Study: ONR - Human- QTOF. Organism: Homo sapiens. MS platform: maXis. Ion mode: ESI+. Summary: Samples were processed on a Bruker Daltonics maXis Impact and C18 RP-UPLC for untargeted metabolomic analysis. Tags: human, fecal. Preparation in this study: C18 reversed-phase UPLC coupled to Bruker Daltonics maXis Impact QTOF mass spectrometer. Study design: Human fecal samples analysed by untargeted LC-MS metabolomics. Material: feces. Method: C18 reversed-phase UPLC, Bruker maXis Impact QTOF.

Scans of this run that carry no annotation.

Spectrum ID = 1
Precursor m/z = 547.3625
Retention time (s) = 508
  Peak m/z      Abund
   133.101         31
   147.117         28
   151.075         67
   179.071         74
   193.083         26
   197.080         27
   239.236         25
   249.109         39
   267.119         28
   271.120         51
   313.276         50
   371.253         29
   401.230         40
   402.240         40
   544.369         34
   545.347        356
   545.399        194
   547.366       1000
$$$$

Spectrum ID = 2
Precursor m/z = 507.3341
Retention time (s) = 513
  Peak m/z      Abund
   107.086         72
   109.099         55
   123.044         50
   125.098        104
   135.116         50
   142.027         56
   163.148         63
   209.117         56
   218.116         51
   225.110         53
   321.239         86
   427.336         79
   465.322         56
   504.354         77
   505.350        709
   507.331       1000
$$$$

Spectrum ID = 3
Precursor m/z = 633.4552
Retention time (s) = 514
  Peak m/z      Abund
   107.086         20
   109.102         22
   140.069         16
   151.111         22
   201.161         16
   317.178         28
   333.171         55
   334.175         42
   335.181         25
   347.229         17
   359.217         16
   425.350         24
   475.338         17
   545.350         17
   630.366         20
   630.413         48
   631.419        386
   633.456       1000
$$$$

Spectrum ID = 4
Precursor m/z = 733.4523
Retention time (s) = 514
  Peak m/z      Abund
   109.101         24
   211.097         34
   227.126         37
   239.089         23
   283.172         56
   284.179         23
   313.281         23
   319.229         54
   437.214         59
   457.312         27
   545.346        124
   546.351         37
   547.328         33
   730.418         26
   730.458         50
   730.541         31
   731.438        289
   733.453       1000
$$$$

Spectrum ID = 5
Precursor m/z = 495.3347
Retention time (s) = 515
  Peak m/z      Abund
    81.071         20
   137.060         25
   147.115         23
   151.113         35
   161.093         24
   163.077         20
   167.072         25
   179.111         22
   191.177         22
   211.098         66
   225.111         27
   267.128         46
   439.191         22
   441.223         20
   477.321         23
   492.346        110
   493.335        424
   495.332       1000
$$$$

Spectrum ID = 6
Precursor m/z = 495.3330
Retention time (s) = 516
  Peak m/z      Abund
    95.088         23
   107.086         21
   123.042         25
   123.082         24
   123.115         16
   135.078         16
   149.131         19
   151.073         18
   163.150         19
   177.099         18
   195.098         25
   211.094         44
   475.338         17
   479.344         15
   492.337         67
   493.223         22
   493.326        260
   495.333       1000
$$$$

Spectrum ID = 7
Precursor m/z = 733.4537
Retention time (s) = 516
  Peak m/z      Abund
   121.105         22
   125.099         22
   227.131         37
   283.172         86
   293.214         24
   319.225         54
   387.192         34
   417.216         22
   437.217         82
   438.222         47
   439.227         40
   543.333         26
   545.346        150
   546.347         38
   547.364         35
   730.456         65
   731.442        261
   733.454       1000
$$$$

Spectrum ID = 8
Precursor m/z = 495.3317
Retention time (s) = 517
  Peak m/z      Abund
    99.080         15
   119.088         23
   121.102         19
   125.060         17
   125.098         19
   140.068         52
   147.079         18
   165.091         16
   171.101         16
   195.096         16
   211.093         21
   335.186         18
   349.175         17
   439.199         27
   492.335         67
   493.244         28
   493.346        363
   495.332       1000
$$$$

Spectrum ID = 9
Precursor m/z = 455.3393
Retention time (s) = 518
  Peak m/z      Abund
    83.087        947
    95.086        440
    97.101       1000
   107.085        751
   125.098        760
   133.104        483
   149.099        454
   161.134        454
   165.088        536
   171.104        832
   189.129        435
   193.166        478
   295.158        445
   409.176        870
   421.347        976
   437.340        832
   452.312        464
   453.297        727
$$$$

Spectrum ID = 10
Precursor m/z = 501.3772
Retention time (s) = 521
  Peak m/z      Abund
    97.101         35
   121.098         44
   125.097         44
   155.013         35
   171.103         36
   189.117         36
   209.078         44
   227.126         92
   245.142         54
   256.265         35
   311.260         79
   319.226         39
   454.404         95
   483.345         35
   485.313         37
   498.365         44
   499.339        280
   501.372       1000
$$$$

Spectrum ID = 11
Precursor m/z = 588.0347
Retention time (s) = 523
  Peak m/z      Abund
    83.087         74
   161.094         41
   167.104         38
   177.125         59
   203.180         39
   291.156         49
   317.173        410
   318.178        108
   321.235         51
   377.257         38
   427.357         48
   429.300         39
   558.017         74
   585.319         42
   585.374        112
   586.374         86
   586.429         71
   588.034       1000
$$$$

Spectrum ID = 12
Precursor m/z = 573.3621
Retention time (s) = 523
  Peak m/z      Abund
    95.086         52
   117.094         30
   144.078         37
   165.089         30
   227.129         48
   245.140         40
   251.127         31
   257.195         29
   293.173         31
   311.296         41
   352.251         41
   371.259         38
   385.312         32
   389.343         29
   447.274         31
   571.361        104
   571.400         91
   573.360       1000
$$$$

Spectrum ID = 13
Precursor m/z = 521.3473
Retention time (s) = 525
  Peak m/z      Abund
    95.085         51
   121.104         51
   133.086         49
   141.094         62
   145.105         53
   147.117         42
   151.077         48
   163.074        122
   193.086         62
   193.123         49
   197.081         47
   207.057         45
   211.095         52
   265.138         49
   379.212         54
   518.357        124
   519.365        650
   521.347       1000
$$$$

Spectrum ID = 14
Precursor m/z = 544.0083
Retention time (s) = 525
  Peak m/z      Abund
    85.101         25
    97.101         34
   133.086         50
   135.084         34
   142.942         35
   144.080         28
   191.182         24
   201.165         25
   233.118         34
   249.149         25
   375.210         22
   377.220         33
   471.328         23
   483.361         24
   525.373         23
   541.333         39
   541.379         56
   544.008       1000
$$$$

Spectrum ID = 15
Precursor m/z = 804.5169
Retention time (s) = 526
  Peak m/z      Abund
    95.089         15
   111.117         12
   135.079         19
   144.076         17
   171.103         15
   184.075         23
   191.110         11
   227.127         16
   263.161         12
   377.224         14
   419.316         13
   503.297         14
   801.480         48
   801.539         40
   802.453         21
   802.493         44
   802.546         34
   804.515       1000
$$$$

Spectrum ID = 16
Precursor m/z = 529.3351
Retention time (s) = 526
  Peak m/z      Abund
   123.044         29
   142.023         38
   144.075         47
   145.102         31
   155.105         52
   233.115        269
   234.118         34
   275.150         62
   313.273        162
   321.241        192
   322.247         70
   323.261         30
   513.373         28
   527.333        171
   529.331       1000
$$$$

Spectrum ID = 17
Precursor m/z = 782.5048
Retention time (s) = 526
  Peak m/z      Abund
   133.085         14
   137.096          8
   144.077          7
   171.104          8
   189.112         11
   261.198          7
   337.252         12
   355.265         50
   356.269         15
   357.278         13
   471.309          8
   475.281          8
   486.274          8
   488.294          8
   778.490          9
   779.494         54
   780.507         31
   782.502       1000
$$$$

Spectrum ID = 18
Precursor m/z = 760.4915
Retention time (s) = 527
  Peak m/z      Abund
    89.061         15
    97.100          5
   133.086         16
   144.077          7
   166.091          6
   177.118          6
   188.102          6
   375.216          6
   465.282          6
   757.450         12
   757.506         16
   758.499         26
   760.491       1000
$$$$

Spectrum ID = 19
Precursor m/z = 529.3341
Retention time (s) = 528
  Peak m/z      Abund
    89.060         41
    95.085         38
   109.102         38
   123.117         36
   144.078         49
   155.106         42
   165.090         34
   233.116        194
   234.122         37
   275.149         38
   313.278         91
   321.241        234
   322.243         41
   513.385         41
   526.379         51
   527.340        124
   527.657         36
   529.334       1000
$$$$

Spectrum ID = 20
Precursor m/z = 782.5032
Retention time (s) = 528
  Peak m/z      Abund
    89.061         15
   144.079         15
   177.114         14
   227.131         20
   245.144         10
   337.258         18
   355.265         88
   356.268         32
   357.280         27
   373.289         14
   487.268         11
   738.486         13
   779.495         50
   779.542         65
   780.481         21
   780.545         25
   780.992         11
   782.503       1000
$$$$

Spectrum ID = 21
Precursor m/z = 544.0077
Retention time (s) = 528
  Peak m/z      Abund
   133.098        121
   139.074        123
   151.074        143
   151.113        133
   159.100         94
   171.104        113
   234.120         98
   239.240         91
   247.133        126
   313.276        247
   485.360        101
   541.344        138
   541.385        225
   542.406        134
   544.009       1000
$$$$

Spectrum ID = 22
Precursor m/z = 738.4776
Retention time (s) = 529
  Peak m/z      Abund
   133.085         17
   437.217          9
   735.470         45
   736.424          7
   736.473         18
   738.476       1000
$$$$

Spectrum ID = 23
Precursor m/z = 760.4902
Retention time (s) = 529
  Peak m/z      Abund
    89.058          7
   133.087         17
   140.067          7
   153.091          6
   166.088         14
   171.106          7
   177.115         10
   184.074          6
   210.118          6
   355.258          6
   423.208          6
   464.290          8
   694.443          8
   716.461          6
   757.470         20
   757.515         15
   758.487         22
   760.489       1000
$$$$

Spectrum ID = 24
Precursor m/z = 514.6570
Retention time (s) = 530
  Peak m/z      Abund
    81.072        101
   105.073         93
   109.102        119
   125.093         97
   133.099        100
   151.111        147
   197.081         88
   237.110        110
   321.246        117
   387.267        103
   511.364        114
   512.355        124
   512.505         91
   514.656       1000
$$$$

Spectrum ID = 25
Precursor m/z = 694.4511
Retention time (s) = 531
  Peak m/z      Abund
    89.060          9
   133.087         20
   144.077          6
   177.114          7
   184.075          9
   227.133          6
   691.445         17
   691.488         15
   692.445          9
   694.450       1000
$$$$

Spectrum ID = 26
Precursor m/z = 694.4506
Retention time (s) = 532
  Peak m/z      Abund
    89.061         10
   133.086         10
   184.076          9
   227.129          5
   691.448         17
   691.497         41
   692.440         10
   692.505         22
   694.450       1000
$$$$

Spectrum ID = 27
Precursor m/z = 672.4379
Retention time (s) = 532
  Peak m/z      Abund
    89.060          8
   133.086         10
   177.114          8
   669.431         10
   672.436       1000
$$$$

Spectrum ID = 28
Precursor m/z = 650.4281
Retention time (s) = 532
  Peak m/z      Abund
    89.059          9
   133.087         20
   647.466         33
   648.370          5
   648.423         15
   648.475         16
   650.423       1000
$$$$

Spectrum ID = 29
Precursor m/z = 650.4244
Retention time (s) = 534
  Peak m/z      Abund
    89.061          5
   133.086         11
   144.076          7
   177.112          5
   647.417         14
   647.471         43
   648.474         23
   650.423       1000
$$$$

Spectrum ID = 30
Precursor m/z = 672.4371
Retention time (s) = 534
  Peak m/z      Abund
    89.061          7
   133.088          5
   144.077          9
   669.431         14
   670.444          8
   672.436       1000
$$$$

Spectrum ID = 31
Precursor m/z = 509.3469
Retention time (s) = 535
  Peak m/z      Abund
   107.085         34
   109.101         35
   125.095         24
   139.077         27
   151.110         25
   177.126         26
   197.079        247
   198.084         36
   211.096         42
   253.105         36
   313.272        106
   349.278         30
   467.348         29
   490.358         27
   506.346         37
   506.480         39
   507.362        181
   509.346       1000
$$$$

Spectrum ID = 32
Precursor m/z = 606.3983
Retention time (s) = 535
  Peak m/z      Abund
    89.061         13
   133.087         13
   603.388         21
   603.443         90
   604.450         35
   606.397       1000
$$$$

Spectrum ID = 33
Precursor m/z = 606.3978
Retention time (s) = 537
  Peak m/z      Abund
    89.060          6
   133.086          6
   177.115          7
   211.096          9
   321.240          6
   535.342         19
   536.347          9
   603.396         29
   603.442         85
   604.341          5
   604.390          9
   604.448         32
   606.397       1000
$$$$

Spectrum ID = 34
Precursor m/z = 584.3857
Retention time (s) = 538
  Peak m/z      Abund
    89.060         18
   102.069          9
   133.087         13
   140.068          7
   144.078          5
   149.096          5
   177.114          7
   325.214          6
   333.195          6
   522.352          6
   558.018          9
   581.372         29
   581.398         30
   582.392         18
   584.384       1000
$$$$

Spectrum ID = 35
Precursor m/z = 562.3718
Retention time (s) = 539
  Peak m/z      Abund
    89.061         11
   133.086         12
   140.067          7
   177.113          9
   233.118         13
   261.145         19
   282.280         36
   283.283          8
   299.311          9
   310.310         32
   327.337          7
   559.128          7
   559.418        116
   559.526          7
   560.129          9
   560.365         13
   560.424         49
   562.371       1000
$$$$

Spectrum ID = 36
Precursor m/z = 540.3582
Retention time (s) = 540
  Peak m/z      Abund
    89.060         18
   125.097          8
   127.112         11
   133.089         11
   142.027         14
   211.093         10
   225.044          9
   327.253         16
   349.237          8
   355.071         23
   356.069          9
   393.222         20
   394.230         11
   537.289         33
   537.343         62
   538.292         16
   538.346         35
   540.357       1000
$$$$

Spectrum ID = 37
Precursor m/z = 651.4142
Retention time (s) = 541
  Peak m/z      Abund
   125.095         62
   140.067         60
   189.111         62
   197.082         75
   209.080         60
   227.131         82
   309.281        100
   415.242         60
   423.202         65
   463.311        106
   467.340         57
   477.335         57
   509.347         69
   510.489         73
   531.329         69
   648.420        290
   649.432        649
   651.423       1000
$$$$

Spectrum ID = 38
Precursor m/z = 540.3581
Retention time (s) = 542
  Peak m/z      Abund
    73.047         12
    89.060         12
   142.026         10
   223.065         16
   225.047         14
   267.002          9
   282.280         10
   285.009         22
   299.063         19
   355.072         18
   356.073          9
   357.070         11
   537.286         52
   537.376         27
   538.290         33
   538.344         13
   538.383         14
   540.358       1000
$$$$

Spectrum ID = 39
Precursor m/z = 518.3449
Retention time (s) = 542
  Peak m/z      Abund
    89.061         12
   123.041          6
   133.087          9
   163.076          5
   167.107          6
   177.113         11
   195.100          9
   209.078         21
   295.188          6
   299.064          7
   321.241          6
   344.977          5
   377.213          7
   401.306          9
   515.393        167
   516.334          8
   516.396         53
   518.345       1000
$$$$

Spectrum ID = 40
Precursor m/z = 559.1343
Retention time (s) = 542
  Peak m/z      Abund
    89.060         34
    95.086         40
    97.066         28
   135.117         27
   191.107         58
   207.135         44
   233.114         60
   261.148         99
   309.172         33
   313.275         92
   321.237         38
   347.257         52
   357.068         41
   539.402         30
   556.369         58
   556.451         28
   557.380        161
   559.132       1000
$$$$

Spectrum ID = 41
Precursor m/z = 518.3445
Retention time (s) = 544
  Peak m/z      Abund
    95.085         21
   109.101         33
   123.041         38
   140.070         21
   177.113         20
   197.078         28
   209.080        215
   211.094        346
   239.239         32
   265.105         21
   267.120         59
   313.274        323
   317.182         24
   335.260         31
   515.331         66
   515.385        120
   516.387         66
   518.344       1000
$$$$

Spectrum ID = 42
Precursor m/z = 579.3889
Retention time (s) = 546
  Peak m/z      Abund
   140.069         15
   211.097          9
   233.077         17
   267.121        109
   268.125         20
   289.101         11
   313.275         27
   314.275          8
   323.150         36
   324.153          9
   334.239          8
   523.359         14
   545.344         75
   546.345         16
   576.396         44
   577.374         65
   577.408        115
   579.389       1000
$$$$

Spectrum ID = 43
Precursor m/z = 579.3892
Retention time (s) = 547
  Peak m/z      Abund
   123.044          9
   209.078         10
   233.075         21
   235.094          8
   251.127         10
   265.105         10
   267.122         85
   268.126          9
   289.104          8
   293.138          7
   313.276         22
   323.148         31
   523.365         21
   545.346        110
   546.353         14
   576.398         25
   577.406        109
   579.389       1000
$$$$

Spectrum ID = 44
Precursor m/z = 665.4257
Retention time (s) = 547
  Peak m/z      Abund
    97.101         10
   125.096         12
   140.068         49
   209.081         22
   211.094         54
   227.128         38
   311.293         28
   437.218         75
   438.221         19
   455.338         20
   475.308         10
   477.320        135
   478.323         37
   494.493         18
   545.342         12
   662.466         28
   663.415        167
   665.426       1000
$$$$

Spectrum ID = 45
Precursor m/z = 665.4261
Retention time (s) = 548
  Peak m/z      Abund
   125.095         11
   140.068         33
   171.102         22
   211.095         74
   227.130         23
   285.134         10
   311.294         36
   437.216         73
   438.221         23
   455.339         28
   475.314         11
   477.321        143
   478.325         55
   494.496         18
   545.342         16
   662.430         34
   663.427        115
   665.426       1000
$$$$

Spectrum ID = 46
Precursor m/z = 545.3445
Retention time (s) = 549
  Peak m/z      Abund
    95.086         11
   211.096         20
   215.065         43
   233.077        422
   234.080         40
   267.121         21
   289.104        211
   290.109         25
   301.213         44
   302.216         10
   307.116         42
   313.276         58
   314.276         13
   339.292         12
   529.499         10
   543.293         51
   543.365         23
   545.344       1000
$$$$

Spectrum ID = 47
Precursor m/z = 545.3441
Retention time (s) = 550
  Peak m/z      Abund
   121.102         13
   209.079         17
   211.095         38
   215.066         49
   233.077        379
   234.080         56
   235.088         14
   267.119         20
   289.103        194
   290.108         25
   301.213         40
   307.114         61
   313.275         66
   339.294         14
   529.494         14
   543.296         61
   543.372         37
   545.344       1000
$$$$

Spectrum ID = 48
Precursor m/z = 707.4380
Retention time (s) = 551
  Peak m/z      Abund
   140.067         22
   184.074        314
   185.078         42
   209.077         16
   211.094         16
   225.074         67
   381.301         17
   451.198         55
   452.200         20
   503.340         15
   505.350         68
   506.360         28
   519.330         37
   694.583         31
   704.448         66
   704.601         15
   705.453        202
   707.439       1000
$$$$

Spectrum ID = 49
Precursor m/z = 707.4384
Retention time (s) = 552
  Peak m/z      Abund
   124.999         17
   140.069         54
   184.074        582
   185.079         78
   209.077         17
   211.096         20
   225.075        103
   451.191         48
   452.201         25
   453.210         24
   505.353         78
   519.333         42
   520.335         19
   663.440         21
   694.581         63
   704.446         78
   705.510        346
   707.437       1000
$$$$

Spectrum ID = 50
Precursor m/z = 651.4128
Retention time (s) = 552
  Peak m/z      Abund
   140.069         54
   191.069         28
   209.078         35
   211.095         98
   227.130         23
   321.168         28
   395.172         77
   425.344         22
   443.350         40
   463.306         52
   477.323         30
   491.342         37
   505.351         69
   507.301         32
   648.425         68
   648.464         70
   649.424        306
   651.415       1000
$$$$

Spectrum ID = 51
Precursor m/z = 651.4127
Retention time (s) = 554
  Peak m/z      Abund
   197.082         25
   209.078         57
   211.096         88
   281.172         50
   297.278         27
   393.218         46
   395.172         65
   395.244         26
   463.304         97
   465.338         31
   491.333         34
   505.355         52
   507.291         26
   633.430         29
   648.457         70
   649.431        393
   649.533         25
   651.415       1000
$$$$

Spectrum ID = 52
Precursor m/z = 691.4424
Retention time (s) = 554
  Peak m/z      Abund
   136.079         45
   184.074         97
   211.095        114
   227.128         47
   228.129         32
   249.111         38
   327.229         32
   381.190         32
   437.225         70
   503.337        168
   504.335         38
   571.363         34
   645.427         34
   674.542         33
   688.442         77
   688.487         96
   689.463        345
   691.442       1000
$$$$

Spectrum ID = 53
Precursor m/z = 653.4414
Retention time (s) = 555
  Peak m/z      Abund
   133.102         26
   140.067         27
   197.082         23
   209.082         26
   211.097        150
   227.128         28
   281.174         22
   381.353         30
   393.221         22
   395.165         35
   463.301         32
   465.337         87
   466.333         23
   505.356         31
   609.447         51
   650.432        126
   651.415        540
   653.440       1000
$$$$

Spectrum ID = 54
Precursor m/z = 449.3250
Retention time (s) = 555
  Peak m/z      Abund
   209.080         29
   447.304         70
   447.345         49
   449.326       1000
$$$$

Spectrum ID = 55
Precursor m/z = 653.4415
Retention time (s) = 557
  Peak m/z      Abund
   125.098         67
   140.070        188
   153.089         60
   157.095         50
   211.097        136
   271.204         36
   313.277         38
   381.358         36
   407.334         53
   417.375         38
   426.347         48
   465.334         72
   535.357         42
   609.435         41
   619.426         59
   650.435        232
   651.441        500
   653.440       1000
$$$$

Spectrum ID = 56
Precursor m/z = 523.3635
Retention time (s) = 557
  Peak m/z      Abund
    97.102         74
   105.072         62
   112.088         54
   121.101         71
   123.042         98
   133.100         85
   134.107         54
   175.149         60
   177.088         69
   223.097         60
   269.216         64
   339.292         76
   477.374         65
   481.252         75
   520.365        149
   521.349        681
   521.379        543
   523.364       1000
$$$$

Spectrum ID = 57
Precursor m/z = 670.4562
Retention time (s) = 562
  Peak m/z      Abund
   125.097         37
   133.103         42
   191.066         26
   213.118         34
   227.129         74
   283.265         31
   311.293         64
   312.300         42
   313.285         30
   401.232         37
   495.368         32
   495.502         36
   526.514         28
   667.432        170
   668.448         64
   668.566         25
   668.615         29
   670.456       1000
$$$$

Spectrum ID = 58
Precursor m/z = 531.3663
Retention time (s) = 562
  Peak m/z      Abund
   123.042         51
   137.059         38
   181.086         40
   195.066         40
   195.101         36
   233.114         37
   253.143         81
   254.146         53
   321.242         56
   475.321         91
   529.239         39
   529.411        414
   531.366       1000
$$$$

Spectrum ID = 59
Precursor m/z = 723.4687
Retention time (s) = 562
  Peak m/z      Abund
   135.115         51
   177.089         40
   184.074        168
   211.095         42
   225.073         45
   467.221         57
   483.366         39
   542.498         66
   543.497         62
   580.578         77
   666.479         39
   678.469         42
   708.564         47
   720.411         63
   720.473         76
   720.552         47
   721.488        444
   723.466       1000
$$$$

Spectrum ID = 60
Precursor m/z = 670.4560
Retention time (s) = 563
  Peak m/z      Abund
   123.080         25
   157.091         30
   161.132         25
   171.109         26
   181.083         25
   213.111         53
   227.128         94
   311.296         86
   312.303         26
   401.227         39
   425.352         26
   463.343         43
   495.367         33
   495.496         34
   526.506         39
   667.448        101
   668.455         41
   670.457       1000
$$$$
